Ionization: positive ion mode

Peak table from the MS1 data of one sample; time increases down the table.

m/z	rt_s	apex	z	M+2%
571.610	1041	1.2e1	-	-
537.511	1041	4.3e1	-	-
560.522	1041	4.2e1	-	-
371.287	1041	2.6e1	-	-
544.462	1041	2.2e1	-	-
689.675	1042	2.7e1	-	-
438.395	1042	2.2e1	-	-
529.429	1042	1.9e1	-	-
408.369	1042	1.3e1	-	-
795.639	1042	1.0e1	-	-
547.503	1042	4.9e1	-	-
677.665	1042	3.9e1	-	-
406.335	1042	3.3e1	-	-
611.516	1042	2.7e1	-	-
503.421	1042	2.3e1	-	-
505.439	1042	2.2e1	-	-
665.451	1042	2.0e1	-	-
600.541	1043	4.9e1	-	-
537.519	1043	4.4e1	-	-
641.579	1043	3.3e1	-	-
625.534	1043	2.3e1	-	-
482.476	1043	2.2e1	-	-
527.434	1043	1.8e1	-	-
729.601	1043	1.7e1	-	-
486.501	1043	1.5e1	-	-
136.020	1043	1.5e1	-	-
549.517	1043	4.7e1	-	-
556.577	1043	3.1e1	-	-
691.512	1044	3.4e1	-	-
509.480	1044	3.0e1	-	-
341.272	1044	2.5e1	-	-
569.467	1044	1.7e1	-	-
686.639	1044	5.1e1	-	-
763.515	1044	3.9e1	-	-
507.470	1044	2.6e1	-	-
567.558	1045	4.9e1	-	-
534.501	1045	4.5e1	-	-
709.514	1045	3.7e1	-	-
570.606	1045	3.1e1	-	-
673.647	1045	2.9e1	-	-
732.714	1045	2.7e1	-	-
724.655	1045	2.2e1	-	-
628.582	1045	5.4e1	-	-
577.551	1045	5.1e1	-	-
563.528	1045	5.0e1	-	-
599.522	1045	3.6e1	-	-
571.490	1045	3.1e1	-	-
327.251	1045	2.0e1	-	-
341.266	1045	1.8e1	-	-
124.090	1045	1.5e1	-	-
551.539	1046	5.2e1	-	-
496.485	1046	3.6e1	-	-
669.634	1046	3.2e1	-	-
339.350	1046	2.6e1	-	-
331.211	1046	1.7e1	-	-
768.722	1046	1.7e1	-	-
693.494	1046	1.7e1	-	-
573.518	1047	3.9e1	-	-
508.485	1047	3.2e1	-	-
487.376	1047	3.1e1	-	-
313.233	1047	3.0e1	-	-
514.535	1047	2.4e1	-	-
586.518	1047	4.1e1	-	-
657.600	1047	3.5e1	-	-
728.694	1047	3.0e1	-	-
452.410	1047	2.4e1	-	-
665.668	1048	4.5e1	-	-
539.532	1048	4.2e1	-	-
556.583	1048	4.0e1	-	-
684.624	1048	3.8e1	-	-
217.105	1048	3.5e1	-	-
525.512	1048	3.4e1	-	-
478.442	1048	1.3e1	-	-
560.510	1048	4.9e1	-	-
643.587	1048	4.5e1	-	-
532.483	1048	3.7e1	-	-
494.469	1048	3.3e1	-	-
273.172	1048	2.7e1	-	-
588.538	1049	5.1e1	-	-
575.527	1049	4.9e1	-	-
642.589	1049	4.9e1	-	-
357.260	1049	4.7e1	-	-
701.667	1049	3.4e1	-	-
226.958	1049	1.7e1	-	-
549.512	1049	4.9e1	-	-
702.701	1049	3.8e1	-	-
355.284	1049	2.4e1	-	-
685.658	1049	2.1e1	-	-
569.453	1049	1.5e1	-	-
534.497	1050	5.1e1	-	-
663.479	1050	4.1e1	-	-
703.672	1050	2.7e1	-	-
461.379	1050	1.8e1	-	-
459.334	1050	1.6e1	-	-
111.017	1050	1.0e1	-	-
526.530	1050	4.9e1	-	-
561.504	1050	4.4e1	-	-
533.482	1050	3.2e1	-	-
465.410	1050	1.7e1	-	-
641.668	1050	1.3e1	-	-
635.630	1051	4.9e1	-	-
661.485	1051	4.2e1	-	-
569.588	1051	4.1e1	-	-
587.532	1051	4.0e1	-	-
691.660	1051	3.9e1	-	-
639.566	1051	2.7e1	-	-
544.483	1051	2.5e1	-	-
477.422	1051	1.3e1	-	-
603.566	1051	5.2e1	-	-
541.443	1051	2.5e1	-	-
492.450	1051	2.4e1	-	-
600.553	1052	4.9e1	-	-
443.337	1052	3.9e1	-	-
445.311	1052	3.6e1	-	-
585.498	1052	3.0e1	-	-
765.531	1052	2.8e1	-	-
498.509	1052	2.7e1	-	-
513.410	1052	2.4e1	-	-
511.495	1052	2.4e1	-	-
479.431	1052	2.1e1	-	-
442.442	1052	1.0e1	-	-
651.636	1052	5.2e1	-	-
692.699	1052	5.1e1	-	-
654.632	1052	4.6e1	-	-
687.640	1052	3.4e1	-	-
675.665	1052	3.2e1	-	-
584.598	1052	3.2e1	-	-
734.715	1052	2.9e1	-	-
542.572	1052	2.7e1	-	-
732.744	1052	2.6e1	-	-
758.762	1052	1.7e1	-	-
619.586	1053	5.3e1	-	-
649.644	1053	5.2e1	-	-
401.291	1053	4.5e1	-	-
546.497	1053	4.3e1	-	-
520.475	1053	3.0e1	-	-
478.437	1053	1.9e1	-	-
647.618	1053	4.9e1	-	-
357.265	1053	4.8e1	-	-
575.525	1053	4.1e1	-	-
712.651	1053	3.8e1	-	-
555.572	1053	3.5e1	-	-
625.650	1053	3.1e1	-	-
519.465	1053	3.0e1	-	-
597.505	1053	2.6e1	-	-
541.559	1053	2.6e1	-	-
173.081	1053	1.1e1	-	-
500.422	1053	8.1e0	-	-
545.489	1054	2.8e1	-	-
527.543	1054	2.0e1	-	-
475.400	1054	1.3e1	-	-
504.454	1054	2.2e1	-	-
742.728	1054	2.0e1	-	-
700.664	1055	4.8e1	-	-
667.681	1055	2.8e1	-	-
521.488	1055	2.6e1	-	-
102.092	1055	2.5e1	-	-
703.683	1055	2.2e1	-	-
664.469	1055	1.5e1	-	-
685.441	1055	3.0e1	-	-
445.320	1056	4.1e1	-	-
659.623	1056	3.7e1	-	-
341.273	1056	2.2e1	-	-
748.720	1056	1.9e1	-	-
480.455	1056	1.3e1	-	-
692.682	1056	5.3e1	-	-
571.491	1056	3.5e1	-	-
487.382	1056	3.0e1	-	-
327.249	1056	1.5e1	-	-
670.610	1057	4.5e1	-	-
430.922	1057	4.5e1	-	-
569.595	1057	2.6e1	-	-
141.141	1057	2.5e1	-	-
124.088	1057	1.6e1	-	-
585.506	1057	3.1e1	-	-
385.296	1057	2.6e1	-	-
145.984	1058	3.5e1	-	-
512.515	1058	3.4e1	-	-
509.478	1058	2.5e1	-	-
371.274	1058	2.4e1	-	-
649.632	1058	4.9e1	-	-
665.664	1058	4.3e1	-	-
521.481	1058	3.4e1	-	-
525.517	1058	2.7e1	-	-
533.375	1058	2.5e1	-	-
667.581	1058	2.3e1	-	-
595.470	1058	2.0e1	-	-
677.659	1059	4.7e1	-	-
553.539	1059	4.0e1	-	-
693.706	1059	2.8e1	-	-
242.930	1059	2.7e1	-	-
574.530	1059	5.1e1	-	-
689.684	1059	4.0e1	-	-
546.497	1059	3.8e1	-	-
548.507	1060	5.1e1	-	-
613.545	1060	4.4e1	-	-
751.530	1060	4.3e1	-	-
556.584	1060	3.3e1	-	-
714.663	1060	3.2e1	-	-
531.443	1060	3.0e1	-	-
583.476	1060	2.8e1	-	-
362.932	1060	2.8e1	-	-
726.663	1060	2.7e1	-	-
603.556	1060	5.3e1	-	-
526.522	1060	5.1e1	-	-
635.618	1060	4.9e1	-	-
338.351	1060	4.3e1	-	-
539.536	1060	3.9e1	-	-
571.478	1060	3.4e1	-	-
707.690	1060	2.7e1	-	-
763.532	1060	2.3e1	-	-
584.618	1060	2.2e1	-	-
629.569	1061	4.9e1	-	-
647.607	1061	4.8e1	-	-
129.988	1061	3.9e1	-	-
569.578	1061	2.9e1	-	-
541.536	1061	2.9e1	-	-
497.473	1061	2.2e1	-	-
708.502	1061	2.0e1	-	-
688.668	1061	5.0e1	-	-
633.607	1061	4.7e1	-	-
600.551	1061	4.4e1	-	-
693.683	1061	4.3e1	-	-
586.538	1061	4.2e1	-	-
523.497	1061	3.8e1	-	-
686.656	1062	5.2e1	-	-
625.649	1062	4.4e1	-	-
559.490	1062	3.7e1	-	-
217.108	1062	3.0e1	-	-
699.641	1062	2.9e1	-	-
385.302	1062	2.4e1	-	-
135.003	1062	1.7e1	-	-
575.525	1062	5.3e1	-	-
702.687	1062	5.1e1	-	-
570.608	1062	3.0e1	-	-
639.654	1062	2.9e1	-	-
584.511	1062	2.6e1	-	-
505.447	1062	2.5e1	-	-
655.590	1063	3.7e1	-	-
406.336	1063	2.9e1	-	-
597.511	1063	2.3e1	-	-
765.538	1063	2.0e1	-	-
756.749	1063	1.8e1	-	-
502.444	1063	1.5e1	-	-
102.130	1063	1.2e1	-	-
338.344	1063	5.3e1	-	-
617.572	1063	5.2e1	-	-
706.703	1063	4.8e1	-	-
656.610	1063	4.7e1	-	-
586.522	1063	4.6e1	-	-
643.589	1063	4.0e1	-	-
508.489	1063	3.3e1	-	-
621.621	1064	5.3e1	-	-
718.710	1064	4.3e1	-	-
679.691	1064	3.9e1	-	-
612.537	1064	2.7e1	-	-
526.423	1064	1.3e1	-	-
522.500	1064	5.0e1	-	-
537.513	1064	4.9e1	-	-
573.511	1064	4.9e1	-	-
553.549	1064	4.9e1	-	-
684.638	1064	4.2e1	-	-
535.485	1064	3.9e1	-	-
694.717	1064	3.5e1	-	-
689.665	1064	3.1e1	-	-
495.460	1064	2.9e1	-	-
391.282	1064	2.2e1	-	-
136.024	1064	1.5e1	-	-
546.499	1065	4.7e1	-	-
599.518	1065	4.1e1	-	-
732.730	1065	2.8e1	-	-
371.287	1065	2.6e1	-	-
628.581	1065	5.3e1	-	-
561.512	1065	4.5e1	-	-
587.519	1065	4.2e1	-	-
533.484	1065	3.9e1	-	-
728.691	1065	3.4e1	-	-
129.990	1065	2.5e1	-	-
499.406	1065	1.7e1	-	-
542.439	1065	1.2e1	-	-
629.579	1066	4.0e1	-	-
705.529	1066	3.3e1	-	-
507.472	1066	3.0e1	-	-
698.643	1066	2.9e1	-	-
407.344	1066	1.7e1	-	-
678.693	1066	5.4e1	-	-
524.512	1066	5.0e1	-	-
534.503	1066	4.6e1	-	-
145.986	1066	3.5e1	-	-
509.474	1066	3.5e1	-	-
494.472	1066	2.7e1	-	-
484.474	1066	1.8e1	-	-
686.648	1068	5.1e1	-	-
583.602	1068	3.3e1	-	-
625.655	1068	2.5e1	-	-
106.087	1068	1.7e1	-	-
215.890	1070	2.8e1	-	-
479.725	1070	3.6e1	-	-
125.965	1071	3.9e1	-	-
283.912	1071	2.7e1	-	-
124.960	1071	2.6e1	-	-
185.985	1072	3.1e1	-	-
458.745	1072	2.5e1	-	-
313.814	1073	4.3e1	-	-
212.887	1073	2.0e1	-	-
166.986	1073	1.1e1	-	-
682.572	1073	9.1e0	-	-
312.816	1073	1.8e1	-	-
360.802	1073	1.6e1	-	-
139.924	1073	1.1e1	-	-
133.930	1074	4.6e1	-	-
478.712	1074	1.1e1	-	-
132.930	1074	9.5e0	-	-
331.808	1074	8.5e0	-	-
257.880	1074	7.8e0	-	-
259.889	1074	4.6e1	-	-
217.863	1074	2.3e1	-	-
112.522	1074	1.4e1	-	-
224.988	1074	1.2e1	-	-
498.676	1074	8.1e0	-	-
358.811	1075	4.9e1	-	-
153.005	1075	2.4e1	-	-
214.893	1075	2.1e1	-	-
176.970	1075	2.4e1	-	-
262.864	1076	3.4e1	-	-
100.509	1076	2.6e1	-	-
421.797	1076	2.0e1	-	-
111.517	1076	1.8e1	-	-
375.803	1076	1.6e1	-	-
407.791	1076	9.1e0	-	-
110.521	1076	4.4e1	-	-
184.980	1077	3.6e1	-	-
126.960	1077	3.4e1	-	-
300.908	1077	2.3e1	-	-
158.005	1077	1.7e1	-	-
125.967	1077	1.6e1	-	-
117.964	1077	1.4e1	-	-
404.798	1077	1.2e1	-	-
122.964	1077	1.0e1	-	-
115.969	1077	3.5e1	-	-
109.023	1077	1.9e1	-	-
146.972	1077	1.7e1	-	-
125.466	1077	1.1e1	-	-
299.905	1078	3.8e1	-	-
129.955	1078	2.4e1	-	-
288.894	1078	1.4e1	-	-
410.775	1078	9.1e0	-	-
127.966	1078	2.1e1	-	-
127.456	1078	1.7e1	-	-
206.432	1078	1.0e1	-	-
304.896	1079	5.3e1	-	-
451.783	1079	2.1e1	-	-
377.796	1079	7.1e0	-	-
304.887	1079	4.4e1	-	-
512.823	1079	3.8e1	-	-
358.817	1079	1.0e1	-	-
471.813	1079	8.3e0	-	-
238.370	1080	1.6e1	-	-
148.469	1080	1.5e1	-	-
127.459	1081	2.1e1	-	-
426.804	1081	6.1e0	-	-
153.002	1081	1.8e1	-	-
180.991	1081	1.7e1	-	-
217.861	1081	1.7e1	-	-
414.761	1081	9.1e0	-	-
186.423	1081	9.1e0	-	-
270.884	1082	2.3e1	-	-
259.886	1082	5.0e1	-	-
156.973	1082	3.4e1	-	-
230.887	1082	1.7e1	-	-
137.961	1082	1.1e1	-	-
134.476	1082	1.0e1	-	-
509.721	1083	2.5e1	-	-
247.862	1083	2.1e1	-	-
138.970	1083	1.2e1	-	-
480.712	1084	3.1e1	-	-
184.989	1084	2.5e1	-	-
187.956	1084	8.1e0	-	-
282.831	1084	8.1e0	-	-
263.868	1085	4.8e1	-	-
115.968	1085	4.1e1	-	-
155.993	1085	2.6e1	-	-
140.964	1085	2.3e1	-	-
277.868	1085	1.3e1	-	-
318.799	1085	3.0e1	-	-
112.019	1085	2.6e1	-	-
525.715	1085	1.2e1	-	-
435.727	1085	1.1e1	-	-
117.964	1086	1.5e1	-	-
108.959	1086	1.0e1	-	-
186.419	1086	9.9e0	-	-
259.892	1087	4.5e1	-	-
115.969	1087	3.5e1	-	-
276.901	1087	3.4e1	-	-
361.796	1087	2.4e1	-	-
481.718	1087	1.5e1	-	-
409.794	1087	1.4e1	-	-
125.964	1087	9.1e0	-	-
243.896	1087	6.1e0	-	-
464.716	1088	8.1e0	-	-
